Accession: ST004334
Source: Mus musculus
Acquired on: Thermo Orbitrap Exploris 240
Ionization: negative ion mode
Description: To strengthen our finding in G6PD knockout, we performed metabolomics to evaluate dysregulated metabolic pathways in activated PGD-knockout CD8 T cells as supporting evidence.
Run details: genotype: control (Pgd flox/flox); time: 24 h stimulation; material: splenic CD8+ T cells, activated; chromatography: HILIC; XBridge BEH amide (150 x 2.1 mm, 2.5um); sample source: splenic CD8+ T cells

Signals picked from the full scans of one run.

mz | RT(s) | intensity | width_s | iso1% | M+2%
129.031 | 489 | 8.7e4 | 10 | - | -
374.086 | 489 | 8.6e4 | 17 | - | -
463.052 | 489 | 5.1e4 | 11 | - | -
203.087 | 489 | 4.9e4 | 17 | - | -
313.023 | 489 | 4.6e4 | 22 | - | -
411.056 | 489 | 3.8e4 | 14 | - | -
208.921 | 489 | 3.6e4 | 19 | - | -
202.079 | 490 | 5.7e5 | 27 | - | -
331.033 | 490 | 1.5e5 | 16 | - | -
180.041 | 490 | 1.5e5 | 8 | - | -
458.020 | 490 | 1.1e5 | 12 | 22 | 41
222.012 | 490 | 1.1e5 | 15 | - | -
212.835 | 490 | 6.2e4 | 53 | - | -
218.982 | 490 | 4.1e4 | 12 | - | -
413.031 | 490 | 3.7e4 | 17 | - | -
203.082 | 491 | 7.0e5 | 4 | - | -
355.072 | 491 | 2.5e5 | 17 | 15 | -
157.012 | 491 | 2.1e5 | 23 | - | -
177.957 | 491 | 2.0e5 | 17 | - | -
235.045 | 491 | 1.6e5 | 17 | - | -
127.897 | 491 | 7.5e4 | 40 | - | -
335.087 | 491 | 7.2e4 | 12 | - | -
223.019 | 491 | 7.0e4 | 23 | - | -
463.115 | 491 | 7.0e4 | 13 | - | -
111.020 | 491 | 6.7e4 | 14 | - | -
243.968 | 491 | 6.5e4 | 32 | - | -
211.009 | 491 | 6.2e4 | 15 | - | -
146.908 | 491 | 5.9e4 | 7 | - | -
269.979 | 491 | 5.8e4 | 13 | - | -
289.986 | 491 | 5.3e4 | 9 | - | -
324.036 | 491 | 4.2e4 | 18 | - | -
498.137 | 491 | 3.7e4 | 15 | - | -
373.083 | 492 | 4.5e5 | 17 | - | -
179.056 | 492 | 1.6e5 | 19 | - | -
176.002 | 492 | 1.2e5 | 14 | - | -
308.111 | 492 | 1.1e5 | 11 | - | -
142.051 | 492 | 9.6e4 | 9 | - | -
217.012 | 492 | 7.6e4 | 18 | - | -
423.122 | 492 | 7.2e4 | 11 | - | -
217.108 | 492 | 6.5e4 | 7 | - | -
